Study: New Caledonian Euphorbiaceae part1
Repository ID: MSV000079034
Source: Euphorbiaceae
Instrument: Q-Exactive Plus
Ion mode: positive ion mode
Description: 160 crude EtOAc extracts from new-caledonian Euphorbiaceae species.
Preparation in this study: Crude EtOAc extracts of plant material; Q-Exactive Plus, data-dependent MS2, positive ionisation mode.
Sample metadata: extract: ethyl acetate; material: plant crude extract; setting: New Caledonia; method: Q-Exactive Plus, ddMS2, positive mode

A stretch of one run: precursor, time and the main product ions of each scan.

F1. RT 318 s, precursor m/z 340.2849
m/z | 280.2623 | 262.2530 | 133.1012 | 122.0968 | 121.1014 | 119.0857 | 114.0919 | 109.1013 | 107.0858 | 105.0700 | 102.0550 | 97.1014 | 96.0810 | 95.0858 | 94.0655 | 93.0701 | 91.0545 | 83.0860 | 82.0655 | 81.0704 | 80.0499 | 79.0547 | 69.0705 | 67.0549 | 60.0451 | 57.0704 | 56.0500 | 55.0548
Relative | 18 | 68 | 16 | 6 | 10 | 19 | 5 | 14 | 12 | 14 | 14 | 10 | 17 | 31 | 100 | 15 | 15 | 20 | 16 | 24 | 19 | 13 | 23 | 24 | 99 | 14 | 11 | 12

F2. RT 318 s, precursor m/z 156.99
m/z | 133.9746 | 125.0026 | 115.9642 | 110.0716 | 106.9922 | 97.0079 | 92.9484 | 78.9975 | 74.9381
Relative | 21 | 20 | 100 | 2 | 17 | 7 | 10 | 3 | 30

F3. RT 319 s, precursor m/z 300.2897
m/z | 300.2895 | 282.2788 | 264.2689 | 252.2682 | 104.0709 | 102.0550 | 97.1015 | 95.0858 | 85.1015 | 83.0860 | 81.0703 | 71.0861 | 69.0704 | 60.0450 | 58.0658 | 57.0706 | 56.0500
Relative | 100 | 7 | 2 | 4 | 59 | 1 | 1 | 3 | 6 | 1 | 1 | 10 | 3 | 1 | 36 | 17 | 3

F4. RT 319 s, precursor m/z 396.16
m/z | 382.1404 | 367.1170 | 366.1053 | 365.1352 | 364.1304 | 353.1381 | 351.1197 | 350.1135 | 349.1067 | 338.1134 | 337.1067 | 335.0907 | 334.1201 | 334.0827 | 322.1185 | 321.1120 | 319.0931 | 318.0883 | 312.1201 | 311.1171 | 309.1118 | 303.0652 | 281.1167 | 273.0757 | 182.1538 | 99.1000 | 98.0967 | 63.8948
Relative | 7 | 7 | 3 | 10 | 20 | 4 | 6 | 81 | 90 | 7 | 3 | 31 | 25 | 19 | 3 | 8 | 22 | 100 | 5 | 14 | 5 | 5 | 4 | 4 | 4 | 3 | 31 | 5

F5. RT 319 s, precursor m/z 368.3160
m/z | 333.2961 | 332.2946 | 320.2954 | 302.2840 | 166.1225 | 164.1073 | 152.1067 | 134.0961 | 122.0965 | 121.1012 | 119.0855 | 112.0759 | 109.1012 | 107.0859 | 98.0604 | 97.1012 | 95.0858 | 94.0652 | 93.0700 | 84.0812 | 83.0860 | 82.0656 | 81.0702 | 79.0545 | 71.0498 | 69.0704 | 67.0548 | 55.0548
Relative | 11 | 100 | 14 | 4 | 7 | 13 | 23 | 11 | 9 | 7 | 8 | 37 | 14 | 7 | 20 | 9 | 25 | 9 | 10 | 12 | 14 | 11 | 27 | 7 | 12 | 15 | 22 | 11

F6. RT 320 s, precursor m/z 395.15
m/z | 366.1083 | 365.1419 | 365.0940 | 364.1302 | 353.1382 | 352.1294 | 350.1137 | 349.1068 | 338.1131 | 337.1062 | 335.0911 | 334.0831 | 321.1125 | 319.0943 | 318.0883 | 312.1199 | 311.1169 | 309.1117 | 306.0880 | 303.0648 | 273.0758 | 182.1541 | 98.0967
Relative | 3 | 5 | 4 | 46 | 2 | 4 | 34 | 100 | 3 | 10 | 5 | 14 | 6 | 2 | 65 | 2 | 30 | 5 | 2 | 2 | 3 | 8 | 53

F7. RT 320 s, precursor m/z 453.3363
m/z | 219.1746 | 215.1791 | 213.1635 | 203.1795 | 201.1638 | 199.1482 | 189.1635 | 187.1481 | 177.1635 | 175.1479 | 173.1323 | 163.1479 | 161.1326 | 159.1168 | 147.1167 | 145.1010 | 135.1167 | 133.1010 | 123.1168 | 121.1013 | 119.0856 | 109.1015 | 107.0858 | 105.0700 | 95.0858 | 93.0702 | 81.0704 | 64.0013
Relative | 30 | 43 | 38 | 35 | 100 | 30 | 98 | 89 | 31 | 56 | 49 | 31 | 51 | 83 | 46 | 51 | 48 | 68 | 34 | 78 | 75 | 69 | 92 | 39 | 95 | 42 | 57 | 28

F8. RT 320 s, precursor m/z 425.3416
m/z | 217.1948 | 203.1788 | 201.1630 | 191.1794 | 189.1635 | 187.1476 | 175.1480 | 173.1325 | 171.1170 | 163.1480 | 161.1323 | 159.1166 | 149.1325 | 147.1167 | 145.1011 | 135.1168 | 133.1011 | 123.1170 | 121.1012 | 119.0854 | 109.1014 | 107.0859 | 105.0702 | 95.0859 | 93.0703 | 83.0860 | 81.0704 | 69.0704
Relative | 24 | 37 | 24 | 31 | 46 | 39 | 46 | 30 | 22 | 33 | 88 | 35 | 45 | 66 | 37 | 60 | 74 | 42 | 70 | 47 | 72 | 58 | 37 | 100 | 32 | 22 | 59 | 34

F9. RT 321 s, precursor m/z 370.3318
m/z | 370.3315 | 352.3209 | 334.3099 | 322.3103 | 265.2523 | 130.0863 | 126.0914 | 114.0915 | 112.0759 | 102.0916 | 100.0760 | 96.0811 | 95.0859 | 94.0656 | 88.0761 | 86.0969 | 86.0605 | 84.0812 | 83.0861 | 82.0656 | 81.0704 | 71.0496 | 70.0657 | 69.0705 | 67.0548 | 57.0705 | 56.0502 | 55.0549
Relative | 16 | 14 | 10 | 5 | 3 | 100 | 7 | 51 | 43 | 4 | 5 | 6 | 5 | 3 | 6 | 5 | 7 | 20 | 3 | 4 | 4 | 3 | 5 | 4 | 3 | 4 | 3 | 3

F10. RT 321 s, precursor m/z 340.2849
m/z | 280.2632 | 263.2568 | 262.2529 | 135.1168 | 133.1012 | 122.0967 | 121.1016 | 119.0859 | 109.1015 | 108.0811 | 107.0859 | 105.0703 | 97.1015 | 96.0812 | 95.0858 | 94.0655 | 93.0702 | 91.0546 | 83.0860 | 82.0656 | 81.0704 | 80.0499 | 79.0547 | 69.0705 | 67.0548 | 60.0451 | 57.0705 | 55.0549
Relative | 6 | 7 | 75 | 6 | 9 | 8 | 7 | 13 | 7 | 9 | 6 | 12 | 7 | 15 | 11 | 100 | 22 | 12 | 9 | 19 | 17 | 26 | 14 | 15 | 17 | 14 | 6 | 8

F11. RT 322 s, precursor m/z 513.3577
m/z | 213.1632 | 201.1637 | 199.1485 | 189.1635 | 187.1479 | 185.1326 | 175.1480 | 175.1116 | 173.1322 | 171.1165 | 161.1326 | 159.1168 | 157.1011 | 149.1322 | 147.1170 | 145.1013 | 135.1167 | 133.1012 | 123.1173 | 121.1015 | 119.0858 | 109.1013 | 107.0859 | 105.0702 | 95.0859 | 81.0704 | 69.0704 | 63.9743
Relative | 43 | 61 | 59 | 59 | 57 | 35 | 54 | 28 | 43 | 32 | 71 | 73 | 46 | 32 | 77 | 59 | 68 | 100 | 43 | 89 | 80 | 51 | 71 | 43 | 64 | 48 | 30 | 46

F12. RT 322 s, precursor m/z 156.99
m/z | 133.9747 | 125.0026 | 116.9731 | 115.9643 | 110.0715 | 106.9923 | 97.0080 | 92.9485 | 78.9975 | 74.9381
Relative | 20 | 20 | 2 | 100 | 2 | 16 | 6 | 11 | 3 | 30

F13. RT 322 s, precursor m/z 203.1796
m/z | 203.1794 | 180.9843 | 175.1483 | 161.1325 | 161.0961 | 159.1164 | 148.1203 | 147.1168 | 143.0854 | 135.1169 | 133.1012 | 123.1168 | 122.1051 | 121.1014 | 119.0858 | 110.1045 | 109.1015 | 107.0859 | 106.0735 | 105.0702 | 95.0859 | 93.0703 | 91.0546 | 84.9601 | 83.0859 | 81.0704 | 69.0705 | 67.0548
Relative | 100 | 2 | 14 | 22 | 2 | 2 | 2 | 46 | 5 | 2 | 27 | 9 | 2 | 25 | 23 | 2 | 43 | 34 | 2 | 29 | 55 | 19 | 6 | 6 | 2 | 25 | 8 | 5

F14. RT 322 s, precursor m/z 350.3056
m/z | 332.2946 | 320.2948 | 302.2843 | 291.1377 | 164.1068 | 152.1069 | 134.0963 | 122.0966 | 119.0854 | 112.0759 | 109.1013 | 108.0812 | 98.0604 | 97.1016 | 95.0859 | 94.0656 | 93.0703 | 84.0813 | 83.0860 | 82.0656 | 81.0704 | 79.0547 | 71.0498 | 69.0705 | 67.0548 | 63.9193 | 57.0708 | 55.0549
Relative | 100 | 17 | 13 | 45 | 21 | 49 | 27 | 37 | 9 | 50 | 18 | 10 | 26 | 21 | 43 | 17 | 13 | 17 | 25 | 28 | 49 | 12 | 21 | 36 | 31 | 19 | 9 | 19

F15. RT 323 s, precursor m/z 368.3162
m/z | 350.3043 | 333.2978 | 332.2946 | 320.2946 | 302.2848 | 164.1070 | 152.1068 | 134.0964 | 126.0915 | 122.0965 | 121.1013 | 112.0759 | 109.1013 | 100.0760 | 98.0604 | 97.1014 | 95.0859 | 94.0654 | 93.0703 | 84.0811 | 83.0860 | 82.0657 | 81.0704 | 79.0546 | 71.0498 | 69.0705 | 67.0548 | 55.0549
Relative | 13 | 12 | 100 | 40 | 10 | 18 | 30 | 14 | 8 | 17 | 10 | 36 | 12 | 9 | 16 | 11 | 29 | 8 | 12 | 8 | 15 | 22 | 28 | 8 | 12 | 24 | 19 | 8

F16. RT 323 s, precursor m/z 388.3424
m/z | 371.3360 | 370.3314 | 352.3214 | 334.3102 | 322.3099 | 304.2994 | 265.2522 | 142.0863 | 131.0895 | 130.0863 | 126.0915 | 114.0916 | 112.0759 | 100.0759 | 98.0604 | 96.0812 | 95.0859 | 88.0762 | 86.0968 | 86.0605 | 84.0812 | 82.0656 | 81.0702 | 69.0704 | 63.9299 | 63.9261 | 60.0451 | 57.0705
Relative | 5 | 34 | 16 | 13 | 3 | 3 | 4 | 3 | 3 | 100 | 7 | 49 | 39 | 4 | 3 | 7 | 4 | 6 | 3 | 7 | 14 | 3 | 3 | 3 | 6 | 3 | 3 | 3

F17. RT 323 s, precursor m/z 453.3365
m/z | 215.1794 | 213.1634 | 203.1791 | 201.1636 | 199.1483 | 189.1639 | 187.1480 | 177.1631 | 175.1481 | 173.1323 | 163.1485 | 161.1326 | 159.1168 | 149.1324 | 147.1168 | 145.1011 | 135.1168 | 133.1012 | 131.0854 | 123.1170 | 121.1013 | 119.0857 | 109.1015 | 107.0858 | 105.0702 | 95.0859 | 93.0701 | 81.0704
Relative | 37 | 32 | 39 | 100 | 28 | 78 | 78 | 25 | 64 | 47 | 30 | 52 | 68 | 40 | 46 | 52 | 45 | 66 | 27 | 33 | 75 | 76 | 69 | 76 | 36 | 90 | 29 | 39

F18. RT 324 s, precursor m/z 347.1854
m/z | 347.1848 | 329.1741 | 311.1639 | 301.1798 | 293.1529 | 283.1682 | 277.1069 | 273.1121 | 269.1534 | 269.1166 | 265.1579 | 261.1115 | 260.0997 | 259.0963 | 255.1009 | 247.0963 | 245.0809 | 243.1016 | 241.0856 | 229.0855 | 213.0918 | 84.0893 | 83.0860 | 69.0704 | 55.0549
Relative | 2 | 10 | 11 | 2 | 2 | 3 | 20 | 11 | 3 | 5 | 2 | 6 | 8 | 100 | 4 | 5 | 2 | 6 | 5 | 3 | 3 | 3 | 77 | 2 | 55

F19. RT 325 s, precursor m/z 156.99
m/z | 133.9746 | 125.0026 | 116.9733 | 115.9643 | 106.9922 | 97.0079 | 92.9485 | 78.9975 | 74.9381
Relative | 19 | 17 | 2 | 100 | 13 | 6 | 11 | 3 | 31

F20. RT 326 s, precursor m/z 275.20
m/z | 275.2004 | 257.1896 | 173.1323 | 161.1325 | 159.1166 | 157.1013 | 149.0962 | 147.1167 | 145.1010 | 135.1168 | 135.0802 | 133.1011 | 131.0856 | 121.1013 | 119.0857 | 117.0698 | 109.1013 | 107.0857 | 105.0701 | 95.0858 | 93.0702 | 91.0546 | 83.0860 | 81.0703 | 79.0546 | 69.0704 | 67.0548 | 55.0549
Relative | 100 | 9 | 15 | 20 | 27 | 9 | 10 | 88 | 29 | 11 | 9 | 99 | 24 | 18 | 71 | 12 | 12 | 32 | 81 | 31 | 26 | 46 | 18 | 39 | 16 | 21 | 29 | 23

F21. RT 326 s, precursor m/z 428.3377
m/z | 350.3052 | 332.2954 | 320.2943 | 142.0863 | 135.1169 | 133.1013 | 130.0863 | 126.0913 | 121.1013 | 119.0856 | 114.0916 | 112.0759 | 109.1012 | 107.0858 | 100.0761 | 97.1016 | 96.0811 | 95.0859 | 93.0702 | 88.0761 | 86.0606 | 84.0814 | 83.0860 | 81.0703 | 70.0657 | 69.0706 | 67.0548 | 55.0549
Relative | 74 | 55 | 23 | 18 | 21 | 16 | 96 | 19 | 39 | 29 | 54 | 100 | 30 | 28 | 20 | 17 | 21 | 48 | 20 | 18 | 33 | 39 | 22 | 40 | 22 | 26 | 23 | 16

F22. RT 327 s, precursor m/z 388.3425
m/z | 370.3315 | 352.3208 | 334.3097 | 322.3100 | 265.2520 | 142.0863 | 130.0863 | 126.0914 | 114.0915 | 112.0758 | 109.1013 | 100.0761 | 98.0604 | 97.1017 | 96.0811 | 95.0859 | 88.0761 | 86.0969 | 86.0605 | 84.0812 | 83.0860 | 81.0705 | 70.0656 | 69.0704 | 67.0548 | 63.9321 | 60.0450 | 57.0706
Relative | 42 | 30 | 12 | 17 | 7 | 19 | 100 | 20 | 61 | 41 | 8 | 7 | 17 | 7 | 54 | 15 | 13 | 13 | 35 | 19 | 8 | 13 | 6 | 10 | 9 | 12 | 11 | 7

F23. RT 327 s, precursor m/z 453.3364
m/z | 407.3318 | 215.1799 | 213.1640 | 201.1633 | 199.1480 | 189.1637 | 187.1480 | 177.1635 | 175.1482 | 173.1325 | 163.1487 | 161.1322 | 159.1168 | 149.1324 | 147.1166 | 145.1011 | 135.1170 | 133.1013 | 131.0853 | 123.1170 | 121.1015 | 119.0858 | 109.1014 | 107.0859 | 105.0702 | 95.0859 | 93.0702 | 81.0704
Relative | 25 | 33 | 34 | 77 | 29 | 88 | 61 | 25 | 47 | 47 | 30 | 54 | 72 | 29 | 55 | 45 | 44 | 51 | 24 | 38 | 63 | 64 | 62 | 70 | 24 | 100 | 37 | 50

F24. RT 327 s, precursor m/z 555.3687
m/z | 213.1640 | 201.1631 | 199.1480 | 197.1322 | 187.1479 | 185.1323 | 183.1162 | 175.1476 | 173.1325 | 171.1164 | 161.1325 | 159.1170 | 157.1011 | 147.1166 | 145.1010 | 143.0853 | 135.1170 | 133.1010 | 131.0854 | 121.1014 | 119.0857 | 109.1015 | 107.0858 | 105.0702 | 95.0856 | 93.0703 | 81.0703 | 69.0704
Relative | 61 | 45 | 100 | 45 | 79 | 81 | 31 | 44 | 40 | 67 | 40 | 57 | 76 | 69 | 91 | 58 | 41 | 79 | 56 | 59 | 65 | 26 | 50 | 48 | 52 | 35 | 35 | 35

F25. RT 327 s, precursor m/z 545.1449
m/z | 545.1455 | 503.1319 | 502.1261 | 488.1063 | 487.1024 | 472.0792 | 471.1077 | 470.0995 | 460.1127 | 459.1077 | 457.0916 | 456.0831 | 455.0771 | 453.0986 | 446.0960 | 445.0916 | 444.0842 | 442.1030 | 441.0998 | 439.0793 | 438.0737 | 430.1105 | 429.0997 | 428.0875 | 427.0810 | 426.0735 | 415.0805 | 414.0733
Relative | 10 | 3 | 8 | 10 | 59 | 7 | 44 | 22 | 20 | 100 | 3 | 18 | 9 | 6 | 4 | 29 | 13 | 6 | 15 | 3 | 3 | 4 | 23 | 10 | 26 | 4 | 8 | 9

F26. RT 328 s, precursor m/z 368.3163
m/z | 350.3055 | 336.9667 | 333.2982 | 332.2944 | 320.2947 | 164.1070 | 152.1071 | 134.0965 | 133.1014 | 126.0915 | 122.0967 | 121.1013 | 119.0862 | 112.0761 | 109.1014 | 107.0860 | 100.0762 | 97.1015 | 95.0861 | 93.0702 | 86.0604 | 83.0861 | 82.0657 | 81.0704 | 79.0547 | 69.0706 | 67.0547 | 55.0549
Relative | 27 | 27 | 10 | 100 | 97 | 26 | 23 | 20 | 10 | 19 | 19 | 17 | 16 | 31 | 32 | 22 | 24 | 15 | 39 | 21 | 16 | 22 | 65 | 42 | 10 | 18 | 33 | 10

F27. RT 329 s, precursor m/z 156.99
m/z | 133.9746 | 125.0026 | 116.9726 | 115.9642 | 106.9922 | 97.0079 | 92.9485 | 78.9976 | 74.9381
Relative | 21 | 18 | 3 | 100 | 14 | 6 | 11 | 2 | 30

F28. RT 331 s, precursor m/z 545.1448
m/z | 545.1460 | 503.1317 | 502.1271 | 488.1078 | 487.1022 | 472.1132 | 472.0689 | 471.1076 | 470.0994 | 460.1120 | 459.1075 | 456.0854 | 455.0756 | 453.0974 | 446.0960 | 445.0913 | 444.0829 | 442.1020 | 441.0971 | 438.0746 | 429.0983 | 428.0870 | 427.0810 | 415.0794 | 414.0735 | 230.2246
Relative | 10 | 2 | 9 | 11 | 58 | 2 | 4 | 38 | 24 | 19 | 100 | 15 | 7 | 5 | 2 | 29 | 13 | 6 | 15 | 2 | 24 | 8 | 26 | 5 | 8 | 2

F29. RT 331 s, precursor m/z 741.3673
m/z | 741.3667 | 538.3065 | 537.3033 | 389.1077 | 63.9614 | 63.9579
Relative | 72 | 11 | 100 | 6 | 12 | 3

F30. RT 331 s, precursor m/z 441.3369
m/z | 251.1637 | 235.1695 | 205.1587 | 203.1427 | 201.1638 | 189.1637 | 187.1480 | 175.1482 | 173.1330 | 163.1483 | 161.1326 | 159.1173 | 149.1323 | 147.1167 | 145.1013 | 135.1171 | 133.1013 | 123.1170 | 121.1012 | 119.0858 | 109.1014 | 107.0857 | 105.0702 | 95.0860 | 93.0702 | 85.0654 | 81.0705 | 69.0705
Relative | 50 | 33 | 60 | 34 | 44 | 61 | 100 | 77 | 50 | 48 | 69 | 43 | 69 | 82 | 68 | 60 | 82 | 47 | 82 | 51 | 72 | 78 | 66 | 89 | 32 | 81 | 59 | 36

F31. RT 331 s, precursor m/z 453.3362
m/z | 215.1798 | 201.1637 | 199.1486 | 189.1635 | 187.1483 | 185.1330 | 177.1641 | 175.1481 | 173.1321 | 161.1324 | 159.1165 | 149.1326 | 147.1167 | 145.1010 | 135.1167 | 133.1012 | 131.0858 | 125.0964 | 121.1014 | 119.0857 | 109.1013 | 107.0857 | 105.0700 | 95.0859 | 95.0498 | 93.0702 | 81.0704 | 69.0706
Relative | 28 | 86 | 30 | 52 | 75 | 26 | 47 | 84 | 57 | 54 | 55 | 29 | 64 | 44 | 50 | 65 | 26 | 30 | 75 | 65 | 79 | 91 | 41 | 100 | 27 | 41 | 59 | 25

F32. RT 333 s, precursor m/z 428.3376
m/z | 350.3052 | 332.2944 | 320.2944 | 170.1180 | 142.0861 | 135.1168 | 133.1011 | 130.0862 | 123.1169 | 121.1012 | 119.0857 | 114.0916 | 112.0759 | 109.1016 | 107.0856 | 100.0760 | 96.0812 | 95.0859 | 93.0701 | 86.0604 | 84.0813 | 83.0860 | 81.0704 | 79.0548 | 70.0657 | 69.0705 | 67.0548 | 55.0550
Relative | 62 | 51 | 20 | 16 | 15 | 17 | 13 | 72 | 11 | 28 | 12 | 40 | 100 | 21 | 18 | 17 | 13 | 36 | 16 | 28 | 29 | 15 | 34 | 12 | 13 | 20 | 23 | 11

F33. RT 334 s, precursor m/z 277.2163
m/z | 277.2161 | 259.2054 | 177.1274 | 163.1116 | 161.1328 | 159.1169 | 149.1324 | 147.1167 | 145.1013 | 136.1199 | 135.1168 | 133.1012 | 122.1046 | 121.1013 | 119.0856 | 109.1014 | 107.0858 | 105.0702 | 97.0650 | 95.0859 | 93.0703 | 91.0546 | 83.0860 | 81.0704 | 79.0547 | 69.0705 | 67.0548 | 55.0549
Relative | 17 | 5 | 3 | 4 | 4 | 6 | 12 | 7 | 3 | 3 | 54 | 8 | 4 | 100 | 6 | 7 | 30 | 5 | 4 | 22 | 45 | 7 | 9 | 28 | 27 | 6 | 32 | 4

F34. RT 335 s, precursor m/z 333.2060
m/z | 333.2048 | 315.1954 | 297.1848 | 287.2000 | 269.1898 | 245.1533 | 245.1171 | 241.1949 | 233.1173 | 231.1378 | 219.1380 | 219.1017 | 218.1254 | 217.1222 | 205.1225 | 199.1122 | 187.1480 | 171.1167 | 163.0388 | 153.0548 | 151.0389 | 123.1170 | 119.0856 | 109.1016 | 95.0859 | 83.0860 | 69.0704 | 55.0549
Relative | 17 | 19 | 6 | 38 | 39 | 9 | 6 | 16 | 8 | 8 | 6 | 6 | 9 | 100 | 18 | 7 | 39 | 11 | 8 | 19 | 35 | 7 | 11 | 7 | 14 | 12 | 8 | 7

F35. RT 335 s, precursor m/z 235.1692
m/z | 235.1691 | 219.1390 | 217.1584 | 189.1640 | 180.1099 | 179.1066 | 175.1477 | 161.1324 | 153.0905 | 147.1167 | 139.0752 | 133.1015 | 121.1012 | 119.0853 | 109.1012 | 107.0855 | 105.0701 | 95.0860 | 93.0704 | 81.0703 | 69.0704 | 57.0706
Relative | 100 | 1 | 3 | 3 | 3 | 44 | 1 | 2 | 1 | 1 | 1 | 1 | 3 | 3 | 1 | 2 | 2 | 4 | 1 | 3 | 1 | 33

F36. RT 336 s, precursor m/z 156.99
m/z | 133.9746 | 125.0026 | 116.9726 | 115.9642 | 106.9922 | 97.0079 | 92.9484 | 78.9975 | 74.9381
Relative | 21 | 15 | 2 | 100 | 13 | 5 | 11 | 2 | 31

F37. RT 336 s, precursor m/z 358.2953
m/z | 340.2859 | 335.0423 | 283.2845 | 282.2774 | 280.2631 | 262.2526 | 147.1166 | 135.1166 | 133.1012 | 121.1014 | 119.0857 | 109.1015 | 107.0860 | 105.0704 | 102.0553 | 97.1017 | 95.0859 | 93.0701 | 91.0546 | 83.0859 | 81.0704 | 81.0340 | 79.0547 | 69.0704 | 67.0548 | 60.0450 | 57.0705 | 55.0550
Relative | 3 | 7 | 3 | 11 | 24 | 52 | 5 | 3 | 8 | 7 | 11 | 8 | 6 | 6 | 15 | 7 | 15 | 10 | 10 | 8 | 14 | 6 | 8 | 11 | 9 | 100 | 9 | 7

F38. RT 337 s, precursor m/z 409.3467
m/z | 215.1793 | 205.1586 | 203.1794 | 201.1633 | 189.1637 | 187.1480 | 177.1636 | 175.1481 | 173.1324 | 165.1272 | 163.1480 | 161.1322 | 159.1168 | 149.1324 | 147.1167 | 145.1011 | 135.1168 | 133.1012 | 123.1169 | 121.1013 | 119.0857 | 109.1014 | 107.0858 | 105.0701 | 95.0859 | 93.0702 | 81.0703 | 69.0704
Relative | 27 | 53 | 68 | 20 | 37 | 36 | 70 | 53 | 27 | 21 | 38 | 35 | 21 | 58 | 47 | 26 | 59 | 51 | 45 | 88 | 40 | 79 | 66 | 27 | 100 | 26 | 55 | 22

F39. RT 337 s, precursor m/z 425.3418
m/z | 379.3359 | 241.1949 | 215.1794 | 213.1637 | 201.1639 | 199.1482 | 189.1640 | 187.1482 | 185.1326 | 177.1637 | 175.1481 | 173.1325 | 171.1167 | 165.1641 | 147.1168 | 137.1326 | 135.1170 | 133.1014 | 123.1171 | 121.1014 | 119.0858 | 109.1015 | 107.0858 | 95.0860 | 83.0861 | 81.0704 | 69.0705 | 67.0549
Relative | 20 | 12 | 15 | 18 | 13 | 19 | 12 | 15 | 10 | 10 | 15 | 15 | 11 | 11 | 12 | 13 | 29 | 13 | 87 | 37 | 13 | 100 | 20 | 47 | 14 | 42 | 16 | 12

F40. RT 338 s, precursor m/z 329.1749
m/z | 311.1644 | 293.1544 | 283.1697 | 267.1747 | 265.1596 | 249.1640 | 241.1223 | 239.1798 | 237.1645 | 229.1224 | 225.1284 | 215.1074 | 213.1276 | 211.1121 | 197.1329 | 197.0960 | 195.1169 | 185.1325 | 185.0967 | 183.1171 | 171.1170 | 169.1015 | 157.1011 | 83.0860 | 81.0705 | 74.0607 | 69.0705 | 63.8857
Relative | 36 | 24 | 27 | 21 | 34 | 12 | 14 | 23 | 10 | 30 | 14 | 15 | 12 | 36 | 30 | 14 | 12 | 24 | 17 | 93 | 100 | 27 | 12 | 10 | 11 | 15 | 11 | 26

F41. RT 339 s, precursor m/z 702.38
m/z | 702.3755 | 541.3224 | 540.3229 | 539.3194 | 347.0946 | 185.0420
Relative | 57 | 5 | 50 | 100 | 7 | 3

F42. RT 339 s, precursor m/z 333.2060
m/z | 333.2055 | 315.1954 | 287.2005 | 269.1897 | 245.1535 | 241.1950 | 231.1377 | 219.1382 | 218.1258 | 217.1223 | 205.1224 | 199.1126 | 188.1515 | 187.1481 | 171.1168 | 159.1170 | 153.0545 | 151.0389 | 123.1169 | 119.0857 | 109.1016 | 107.0859 | 105.0703 | 95.0861 | 83.0859 | 69.0705 | 64.0844 | 55.0548
Relative | 13 | 3 | 27 | 34 | 3 | 15 | 7 | 5 | 7 | 100 | 11 | 5 | 3 | 40 | 10 | 4 | 9 | 15 | 3 | 11 | 4 | 3 | 3 | 7 | 7 | 5 | 8 | 4

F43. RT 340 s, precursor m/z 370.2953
m/z | 292.2632 | 280.2632 | 262.2531 | 121.1014 | 117.0744 | 116.1071 | 116.0708 | 109.1014 | 107.0857 | 102.0554 | 98.0604 | 95.0858 | 94.0655 | 93.0705 | 86.0604 | 83.0861 | 81.0703 | 74.0606 | 72.0449 | 69.0704 | 68.0501 | 67.0548 | 60.0451 | 57.0705 | 56.0502
Relative | 7 | 3 | 3 | 3 | 2 | 4 | 100 | 2 | 3 | 5 | 3 | 5 | 3 | 2 | 4 | 3 | 5 | 92 | 3 | 3 | 5 | 4 | 15 | 2 | 3

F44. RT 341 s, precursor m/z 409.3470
m/z | 215.1791 | 214.1713 | 213.1641 | 205.1590 | 203.1795 | 189.1641 | 187.1480 | 177.1638 | 175.1482 | 173.1325 | 163.1481 | 161.1323 | 159.1170 | 149.1324 | 147.1170 | 145.1012 | 135.1167 | 133.1013 | 131.0856 | 123.1170 | 121.1014 | 119.0858 | 109.1014 | 107.0858 | 95.0859 | 93.0704 | 81.0704 | 63.9267
Relative | 54 | 51 | 48 | 28 | 42 | 34 | 50 | 51 | 47 | 100 | 29 | 30 | 28 | 52 | 34 | 29 | 55 | 46 | 27 | 41 | 80 | 46 | 75 | 71 | 96 | 29 | 55 | 37

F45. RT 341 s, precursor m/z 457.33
m/z | 203.1797 | 189.1641 | 187.1482 | 185.1325 | 177.1639 | 177.1273 | 175.1485 | 173.1326 | 163.1480 | 161.1326 | 159.1168 | 149.1324 | 147.1168 | 145.1007 | 137.1325 | 135.1168 | 133.1013 | 127.1119 | 123.1170 | 121.1013 | 119.0855 | 109.1015 | 107.0859 | 105.0701 | 95.0859 | 93.0704 | 81.0704 | 63.9650
Relative | 23 | 24 | 46 | 28 | 58 | 19 | 21 | 35 | 23 | 29 | 27 | 31 | 37 | 18 | 36 | 47 | 41 | 28 | 29 | 77 | 33 | 82 | 49 | 19 | 100 | 23 | 39 | 19

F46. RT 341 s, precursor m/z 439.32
m/z | 203.1795 | 189.1639 | 189.1274 | 187.1482 | 185.1322 | 177.1636 | 175.1483 | 173.1325 | 171.1168 | 163.1483 | 161.1325 | 159.1169 | 149.1323 | 147.1167 | 137.1326 | 135.1168 | 133.1012 | 123.1171 | 121.1014 | 119.0858 | 109.1014 | 107.0858 | 105.0702 | 95.0859 | 93.0704 | 85.0653 | 81.0704 | 69.0705
Relative | 38 | 48 | 17 | 18 | 18 | 26 | 18 | 17 | 18 | 18 | 22 | 17 | 23 | 39 | 26 | 37 | 33 | 24 | 67 | 33 | 55 | 68 | 16 | 100 | 21 | 18 | 41 | 20

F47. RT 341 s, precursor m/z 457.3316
m/z | 203.1795 | 189.1637 | 187.1482 | 185.1326 | 177.1638 | 177.1276 | 175.1484 | 173.1326 | 161.1324 | 159.1170 | 149.1326 | 147.1168 | 145.1011 | 137.1326 | 135.1169 | 133.1013 | 127.1119 | 123.1169 | 121.1014 | 119.0857 | 109.1015 | 107.0859 | 105.0702 | 95.0859 | 93.0703 | 85.0653 | 81.0704 | 69.0705
Relative | 17 | 20 | 39 | 24 | 58 | 19 | 19 | 30 | 30 | 26 | 30 | 31 | 17 | 29 | 44 | 37 | 26 | 21 | 70 | 30 | 79 | 50 | 17 | 100 | 20 | 20 | 38 | 17

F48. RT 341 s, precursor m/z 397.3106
m/z | 351.3044 | 217.1950 | 203.1794 | 191.1793 | 189.1636 | 187.1479 | 175.1478 | 173.1326 | 163.1479 | 162.1360 | 161.1324 | 159.1166 | 149.1324 | 147.1167 | 137.1324 | 135.1168 | 133.1011 | 123.1169 | 121.1013 | 119.0857 | 109.1013 | 107.0858 | 105.0702 | 95.0859 | 93.0703 | 81.0704 | 69.0705 | 63.8829
Relative | 6 | 9 | 21 | 27 | 16 | 8 | 9 | 8 | 13 | 6 | 100 | 7 | 16 | 77 | 12 | 27 | 26 | 15 | 32 | 18 | 23 | 20 | 11 | 33 | 10 | 17 | 7 | 9

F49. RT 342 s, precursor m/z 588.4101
m/z | 588.4099 | 570.3994 | 561.4169 | 560.4150 | 503.3236 | 474.3426 | 447.3307 | 390.2351 | 379.2675 | 361.2569 | 334.2473
Relative | 100 | 1 | 2 | 14 | 1 | 2 | 5 | 1 | 1 | 1 | 1

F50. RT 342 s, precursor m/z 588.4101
m/z | 588.4097 | 570.4009 | 562.4211 | 561.4175 | 560.4146 | 503.3235 | 475.3386 | 474.3417 | 448.3339 | 447.3301 | 390.2368 | 379.2690 | 361.2583 | 335.2481 | 334.2455
Relative | 100 | 1 | 1 | 10 | 16 | 1 | 1 | 2 | 3 | 7 | 1 | 1 | 1 | 1 | 1

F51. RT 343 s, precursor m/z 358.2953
m/z | 298.2742 | 280.2634 | 262.2529 | 147.1169 | 133.1013 | 121.1014 | 119.0856 | 109.1014 | 107.0858 | 105.0702 | 102.0554 | 97.1015 | 95.0859 | 94.0654 | 93.0704 | 91.0545 | 83.0860 | 81.0704 | 81.0340 | 79.0548 | 72.0449 | 71.0860 | 69.0705 | 67.0549 | 60.0451 | 57.0706 | 56.0502 | 55.0549
Relative | 7 | 30 | 51 | 5 | 10 | 8 | 12 | 8 | 8 | 9 | 13 | 5 | 18 | 5 | 11 | 6 | 7 | 18 | 6 | 9 | 5 | 5 | 12 | 11 | 100 | 7 | 6 | 5
